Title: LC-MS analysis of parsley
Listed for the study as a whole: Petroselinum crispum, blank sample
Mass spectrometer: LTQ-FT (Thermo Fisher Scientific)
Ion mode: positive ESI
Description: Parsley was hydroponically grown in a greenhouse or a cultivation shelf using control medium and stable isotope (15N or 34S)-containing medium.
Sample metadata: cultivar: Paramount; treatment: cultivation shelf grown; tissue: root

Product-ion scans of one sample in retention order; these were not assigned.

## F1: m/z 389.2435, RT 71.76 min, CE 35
mz | 159.9863 | 196.0930 | 225.1649 | 260.1871 | 261.2282 | 323.3101 | 361.3753 | 371.4357 | 372.3103 | 373.3290
I | 0.393 | 0.495 | 0.191 | 0.344 | 0.146 | 0.229 | 0.201 | 0.239 | 1.000 | 0.540

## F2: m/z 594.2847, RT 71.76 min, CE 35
mz | 403.2657 | 404.2772 | 405.2584 | 489.3437 | 521.2988 | 564.3062 | 578.1879
I | 0.079 | 0.213 | 0.124 | 0.088 | 0.083 | 1.000 | 0.094

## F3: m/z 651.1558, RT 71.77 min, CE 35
mz | 271.0509 | 433.1036 | 475.2187 | 519.2201 | 565.2645 | 632.4891 | 633.4883
I | 1.000 | 0.060 | 0.038 | 0.695 | 0.055 | 0.050 | 0.071

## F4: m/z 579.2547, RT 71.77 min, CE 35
mz | 300.2253 | 368.1581 | 385.1660 | 411.2465 | 427.1578 | 433.2026 | 450.2910 | 561.3378 | 562.3038 | 563.3054
I | 0.211 | 0.192 | 0.311 | 0.229 | 0.184 | 0.864 | 0.214 | 0.283 | 1.000 | 0.300

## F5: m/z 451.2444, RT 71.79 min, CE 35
mz | 168.8168 | 273.2454 | 304.3251 | 312.6932 | 387.2427 | 409.3020 | 422.3541 | 423.7298 | 433.3570 | 434.2371
I | 0.133 | 0.162 | 0.172 | 0.245 | 0.173 | 0.123 | 0.127 | 0.092 | 1.000 | 0.213

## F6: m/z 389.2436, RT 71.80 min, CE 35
mz | 160.0657 | 196.0258 | 213.1045 | 225.1447 | 260.1674 | 323.2536 | 361.3372 | 371.3313 | 372.2941 | 373.2821
I | 0.228 | 0.435 | 0.112 | 0.189 | 0.293 | 0.193 | 0.183 | 0.185 | 1.000 | 0.268

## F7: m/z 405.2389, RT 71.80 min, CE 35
mz | 225.0455 | 276.2576 | 342.2777 | 359.2412 | 360.2214 | 369.3318 | 370.2648 | 377.3654 | 387.2461 | 388.2698
I | 0.099 | 0.056 | 0.049 | 0.047 | 0.040 | 0.132 | 0.098 | 0.044 | 1.000 | 0.370

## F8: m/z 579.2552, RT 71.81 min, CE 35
mz | 300.1320 | 385.2346 | 410.2353 | 411.2391 | 427.1848 | 433.2781 | 450.2741 | 561.5712 | 562.3611 | 563.4211
I | 0.281 | 0.329 | 0.192 | 0.224 | 0.202 | 0.756 | 0.242 | 0.356 | 1.000 | 0.229

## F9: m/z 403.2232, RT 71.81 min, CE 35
mz | 191.1469 | 211.1082 | 274.1980 | 357.1916 | 358.3120 | 367.4263 | 368.3472 | 375.3677 | 385.2353 | 386.3256
I | 0.089 | 0.229 | 0.265 | 0.102 | 0.084 | 0.077 | 0.224 | 0.226 | 0.405 | 1.000

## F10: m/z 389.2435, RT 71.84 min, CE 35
mz | 160.0982 | 195.1824 | 196.0271 | 213.0631 | 225.0869 | 260.2706 | 323.2642 | 361.3196 | 372.3113 | 373.2444
I | 0.290 | 0.133 | 0.536 | 0.144 | 0.205 | 0.339 | 0.246 | 0.252 | 1.000 | 0.290

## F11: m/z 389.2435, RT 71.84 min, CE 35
mz | 159.9433 | 196.0433 | 213.1256 | 225.0786 | 260.2160 | 323.2815 | 361.3564 | 371.4074 | 372.2892 | 373.2637
I | 0.153 | 0.459 | 0.121 | 0.177 | 0.332 | 0.222 | 0.220 | 0.272 | 1.000 | 0.173

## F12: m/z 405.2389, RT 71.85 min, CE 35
mz | 225.0414 | 258.1712 | 259.1539 | 276.2274 | 359.3051 | 369.2799 | 370.3260 | 377.4250 | 387.2511 | 388.2334
I | 0.082 | 0.050 | 0.043 | 0.038 | 0.044 | 0.133 | 0.080 | 0.032 | 1.000 | 0.319

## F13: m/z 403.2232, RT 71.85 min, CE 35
mz | 191.1865 | 211.0425 | 274.2449 | 291.1382 | 340.2748 | 357.2943 | 368.3327 | 375.3115 | 385.3347 | 386.2752
I | 0.095 | 0.225 | 0.278 | 0.084 | 0.075 | 0.093 | 0.277 | 0.223 | 0.504 | 1.000

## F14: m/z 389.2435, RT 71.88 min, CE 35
mz | 160.0997 | 196.0457 | 213.0697 | 225.1215 | 260.2421 | 323.2769 | 361.3171 | 371.3239 | 372.3063 | 373.3306
I | 0.119 | 0.418 | 0.115 | 0.176 | 0.277 | 0.214 | 0.216 | 0.211 | 1.000 | 0.141

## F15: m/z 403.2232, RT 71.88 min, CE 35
mz | 225.0646 | 258.3059 | 276.2937 | 342.3290 | 359.3228 | 369.3333 | 370.2916 | 377.3438 | 387.2429 | 388.2638
I | 0.051 | 0.058 | 0.046 | 0.043 | 0.042 | 0.103 | 0.084 | 0.048 | 1.000 | 0.277

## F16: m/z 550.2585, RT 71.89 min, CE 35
mz | 403.2842 | 404.3094 | 421.0905 | 422.2005 | 475.2299
I | 1.000 | 0.203 | 0.149 | 0.030 | 0.075

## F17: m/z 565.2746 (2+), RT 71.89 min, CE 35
mz | 271.1301 | 272.1765 | 418.3736 | 433.0820 | 492.6312 | 501.6525 | 547.2424 | 548.2997 | 557.1976 | 824.4698
I | 0.503 | 0.294 | 0.232 | 0.278 | 0.415 | 0.308 | 0.296 | 1.000 | 0.860 | 0.349

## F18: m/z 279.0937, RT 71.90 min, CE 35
mz | 201.0119 | 219.1203
I | 1.000 | 0.231

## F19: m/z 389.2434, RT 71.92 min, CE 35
mz | 196.0747 | 213.1415 | 225.1434 | 260.2235 | 323.2664 | 354.2956 | 361.3487 | 371.3484 | 372.2796 | 373.2430
I | 0.467 | 0.109 | 0.179 | 0.271 | 0.218 | 0.112 | 0.223 | 0.207 | 1.000 | 0.116

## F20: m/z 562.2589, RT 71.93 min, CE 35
mz | 415.2896 | 433.1641 | 487.3400
I | 1.000 | 0.501 | 0.130

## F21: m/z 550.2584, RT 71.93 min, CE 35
mz | 403.2932 | 404.2671 | 421.1460 | 422.2512 | 475.2339
I | 1.000 | 0.250 | 0.152 | 0.030 | 0.100

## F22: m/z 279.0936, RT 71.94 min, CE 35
mz | 201.0149 | 219.1201 | 223.1304
I | 1.000 | 0.188 | 0.032

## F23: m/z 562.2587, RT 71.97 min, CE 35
mz | 287.1518 | 384.2534 | 415.3065 | 433.2441 | 487.3677 | 544.3156
I | 0.043 | 0.037 | 1.000 | 0.617 | 0.142 | 0.050

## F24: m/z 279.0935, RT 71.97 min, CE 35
mz | 200.9695 | 219.1219
I | 1.000 | 0.154

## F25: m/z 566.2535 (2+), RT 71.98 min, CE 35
mz | 271.1052 | 419.3389 | 433.0427 | 491.3384 | 492.7410 | 528.7952 | 547.4073 | 548.3474 | 557.3189 | 824.5212
I | 0.799 | 0.282 | 0.469 | 0.340 | 0.361 | 0.242 | 0.386 | 1.000 | 0.809 | 0.376

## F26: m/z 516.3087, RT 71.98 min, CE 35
mz | 184.0911 | 498.3572 | 507.0192
I | 1.000 | 0.546 | 0.030

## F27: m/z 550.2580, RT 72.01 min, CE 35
mz | 403.2731 | 421.1027 | 475.3048
I | 1.000 | 0.111 | 0.088

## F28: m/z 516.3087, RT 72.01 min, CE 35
mz | 183.9893 | 498.4654 | 506.8633
I | 1.000 | 0.796 | 0.043

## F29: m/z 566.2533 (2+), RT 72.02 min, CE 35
mz | 271.1037 | 272.1186 | 388.3196 | 433.1183 | 491.4061 | 528.9570 | 547.3420 | 548.3958 | 557.3497 | 824.6174
I | 0.838 | 0.372 | 0.232 | 0.358 | 0.292 | 0.245 | 0.226 | 1.000 | 0.746 | 0.301

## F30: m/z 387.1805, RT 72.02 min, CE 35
mz | 119.0462 | 126.9544 | 215.0956 | 233.0555 | 249.1551 | 258.2650 | 263.0942 | 281.1695 | 368.4471 | 370.3181
I | 0.257 | 0.344 | 0.174 | 0.196 | 0.500 | 1.000 | 0.453 | 0.571 | 0.262 | 0.597

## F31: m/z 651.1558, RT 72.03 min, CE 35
mz | 271.1093 | 403.2536 | 433.2754 | 519.1328 | 565.2858 | 632.7704 | 633.5896
I | 1.000 | 0.031 | 0.050 | 0.707 | 0.057 | 0.046 | 0.075

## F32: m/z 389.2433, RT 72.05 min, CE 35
mz | 196.0092 | 213.1294 | 225.1455 | 260.2087 | 323.3056 | 344.2707 | 354.3764 | 361.3414 | 371.3898 | 372.3023
I | 0.458 | 0.104 | 0.180 | 0.314 | 0.238 | 0.098 | 0.099 | 0.253 | 0.289 | 1.000

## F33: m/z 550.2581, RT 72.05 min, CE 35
mz | 403.3042 | 421.1560 | 475.2092
I | 1.000 | 0.112 | 0.103

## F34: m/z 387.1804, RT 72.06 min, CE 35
mz | 118.9809 | 127.0086 | 249.1034 | 258.2374 | 262.9495 | 265.1374 | 281.1282 | 368.3990 | 369.2957 | 370.3216
I | 0.361 | 0.354 | 0.426 | 0.689 | 0.711 | 0.384 | 1.000 | 0.251 | 0.367 | 0.500

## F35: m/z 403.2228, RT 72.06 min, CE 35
mz | 211.0335 | 234.1504 | 274.1459 | 358.2716 | 368.2950 | 375.2921 | 376.2980 | 385.4111 | 386.2826 | 387.3236
I | 0.388 | 0.115 | 0.283 | 0.105 | 0.249 | 0.282 | 0.107 | 0.291 | 1.000 | 0.469

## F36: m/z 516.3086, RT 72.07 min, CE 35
mz | 184.0823 | 498.4578 | 506.8120
I | 1.000 | 0.775 | 0.089

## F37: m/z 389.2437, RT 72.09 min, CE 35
mz | 196.0050 | 213.1269 | 225.1468 | 260.2882 | 323.2480 | 344.2925 | 354.3839 | 361.3544 | 371.4407 | 372.2844
I | 0.507 | 0.109 | 0.196 | 0.306 | 0.236 | 0.117 | 0.129 | 0.236 | 0.316 | 1.000

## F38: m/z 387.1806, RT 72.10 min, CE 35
mz | 118.9329 | 126.9487 | 233.0486 | 258.1946 | 262.9693 | 265.0884 | 281.0466 | 368.4156 | 369.2324 | 370.2033
I | 0.360 | 0.340 | 0.220 | 0.242 | 0.573 | 0.422 | 1.000 | 0.170 | 0.218 | 0.170

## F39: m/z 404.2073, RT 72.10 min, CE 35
mz | 211.0344 | 234.0523 | 274.1374 | 357.3397 | 358.2648 | 368.2826 | 375.3081 | 385.3873 | 386.2871 | 387.1857
I | 0.458 | 0.124 | 0.322 | 0.103 | 0.134 | 0.253 | 0.281 | 0.352 | 1.000 | 0.370

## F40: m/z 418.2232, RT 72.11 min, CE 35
mz | 281.1089 | 369.2188 | 387.1372 | 400.2899
I | 0.066 | 0.060 | 1.000 | 0.031

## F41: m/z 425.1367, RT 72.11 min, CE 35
mz | 308.2198 | 309.9828 | 326.2737 | 367.2936 | 381.3694 | 406.5005 | 407.3229 | 410.1278 | 415.2023 | 415.8650
I | 0.193 | 0.156 | 0.138 | 0.198 | 0.848 | 0.422 | 1.000 | 0.182 | 0.245 | 0.407

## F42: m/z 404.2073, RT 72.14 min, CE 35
mz | 211.0331 | 234.0795 | 274.1979 | 357.2474 | 358.3039 | 368.2524 | 375.3789 | 385.3184 | 386.2710 | 387.2239
I | 0.449 | 0.128 | 0.314 | 0.099 | 0.117 | 0.243 | 0.242 | 0.249 | 1.000 | 0.365

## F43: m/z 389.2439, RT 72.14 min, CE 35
mz | 195.0325 | 196.0121 | 225.1115 | 260.2678 | 323.2375 | 344.3662 | 354.2657 | 361.3849 | 371.3209 | 372.2912
I | 0.099 | 0.435 | 0.170 | 0.289 | 0.229 | 0.086 | 0.119 | 0.187 | 0.223 | 1.000

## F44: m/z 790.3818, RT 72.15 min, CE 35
mz | 431.5290 | 478.0651 | 512.4764 | 537.8536 | 652.4077 | 661.2998 | 670.5815 | 716.6265 | 771.3912 | 772.4848
I | 0.194 | 0.173 | 0.188 | 0.271 | 0.240 | 0.194 | 0.199 | 0.522 | 0.716 | 1.000

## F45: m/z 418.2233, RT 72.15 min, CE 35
mz | 267.0980 | 281.0861 | 369.1511 | 387.2086
I | 0.038 | 0.066 | 0.050 | 1.000

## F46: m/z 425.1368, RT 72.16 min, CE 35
mz | 249.1172 | 326.2956 | 364.3805 | 379.1551 | 381.2008 | 389.2921 | 397.0235 | 406.4639 | 407.3754 | 412.7859
I | 0.133 | 0.139 | 0.352 | 0.204 | 1.000 | 0.171 | 0.179 | 0.768 | 0.868 | 0.129

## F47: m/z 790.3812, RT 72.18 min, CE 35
mz | 417.1726 | 431.4310 | 642.6088 | 646.3678 | 648.9976 | 660.5527 | 759.2938 | 765.3144 | 771.5471 | 772.6171
I | 0.362 | 0.354 | 0.438 | 0.565 | 0.627 | 1.000 | 0.412 | 0.554 | 0.772 | 0.875

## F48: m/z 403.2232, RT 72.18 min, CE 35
mz | 211.0822 | 234.1414 | 274.1382 | 340.3513 | 357.2594 | 358.3586 | 368.2771 | 375.3310 | 385.2499 | 386.2300
I | 0.432 | 0.128 | 0.294 | 0.073 | 0.130 | 0.094 | 0.258 | 0.314 | 0.244 | 1.000

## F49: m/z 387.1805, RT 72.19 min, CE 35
mz | 119.0586 | 127.0070 | 144.9618 | 262.9563 | 263.9862 | 265.1638 | 266.1733 | 281.1266 | 282.1054 | 370.3227
I | 0.368 | 0.595 | 0.205 | 0.569 | 0.358 | 0.403 | 0.320 | 1.000 | 0.562 | 0.214

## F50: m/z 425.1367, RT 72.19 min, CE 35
mz | 263.0909 | 326.2607 | 360.1496 | 378.9558 | 381.3027 | 392.1518 | 393.3525 | 394.3566 | 406.3734 | 407.3315
I | 0.148 | 0.133 | 0.271 | 0.304 | 0.464 | 0.131 | 0.149 | 0.123 | 1.000 | 0.482

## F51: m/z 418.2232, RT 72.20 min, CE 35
mz | 267.1148 | 281.0585 | 369.2486 | 387.1701
I | 0.044 | 0.056 | 0.046 | 1.000

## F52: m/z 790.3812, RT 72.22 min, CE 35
mz | 353.4108 | 459.5130 | 592.4972 | 649.5535 | 651.3146 | 686.3516 | 744.4807 | 746.7081 | 771.5449 | 772.5098
I | 0.585 | 0.682 | 0.614 | 0.526 | 0.529 | 0.951 | 0.526 | 0.509 | 1.000 | 0.873

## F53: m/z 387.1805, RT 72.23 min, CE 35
mz | 119.0160 | 126.9746 | 233.0801 | 245.1499 | 262.9929 | 264.0639 | 265.2225 | 281.0380 | 282.0728 | 370.3342
I | 0.298 | 0.498 | 0.159 | 0.135 | 0.553 | 0.374 | 0.288 | 1.000 | 0.328 | 0.143

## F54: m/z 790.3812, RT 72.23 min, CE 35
mz | 503.2183 | 533.4623 | 624.5088 | 717.1665 | 723.4645 | 727.5219 | 754.5050 | 773.2186 | 773.8691 | 779.4035
I | 0.340 | 0.317 | 0.495 | 0.649 | 0.385 | 0.417 | 0.460 | 1.000 | 0.270 | 0.431

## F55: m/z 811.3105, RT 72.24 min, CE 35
mz | 533.5651 | 551.2303 | 552.4946 | 642.2969 | 690.6844 | 778.7207 | 784.1004 | 792.7087 | 793.5909 | 794.3619
I | 0.464 | 0.274 | 0.629 | 0.255 | 0.228 | 0.262 | 0.220 | 1.000 | 0.504 | 0.228

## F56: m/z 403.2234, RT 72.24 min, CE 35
mz | 211.1273 | 234.1496 | 274.2946 | 340.3148 | 357.2734 | 358.2746 | 368.2810 | 375.3749 | 385.4632 | 386.2811
I | 0.487 | 0.126 | 0.333 | 0.099 | 0.198 | 0.099 | 0.289 | 0.373 | 0.304 | 1.000

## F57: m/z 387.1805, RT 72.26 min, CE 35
mz | 119.0104 | 126.9687 | 144.9001 | 245.0927 | 263.0444 | 264.0909 | 265.0632 | 266.1333 | 281.1311 | 282.1476
I | 0.223 | 0.626 | 0.172 | 0.158 | 0.540 | 0.207 | 0.270 | 0.154 | 1.000 | 0.313

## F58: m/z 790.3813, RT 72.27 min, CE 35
mz | 549.5671 | 626.4769 | 662.8994 | 705.4765 | 748.3195 | 749.6397 | 752.5848 | 756.2109 | 768.8123 | 773.3834
I | 0.120 | 0.115 | 0.117 | 0.113 | 0.138 | 0.241 | 0.261 | 0.160 | 0.205 | 1.000

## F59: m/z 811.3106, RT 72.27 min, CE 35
mz | 533.5950 | 621.1509 | 663.5027 | 691.5153 | 735.0241 | 775.6298 | 778.9342 | 779.8517 | 792.4874 | 793.4946
I | 0.231 | 0.276 | 0.416 | 0.296 | 0.213 | 0.356 | 0.383 | 0.259 | 1.000 | 0.644

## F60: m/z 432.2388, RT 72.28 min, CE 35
mz | 267.1961 | 281.2304 | 369.2550 | 387.1385
I | 0.047 | 0.076 | 0.054 | 1.000
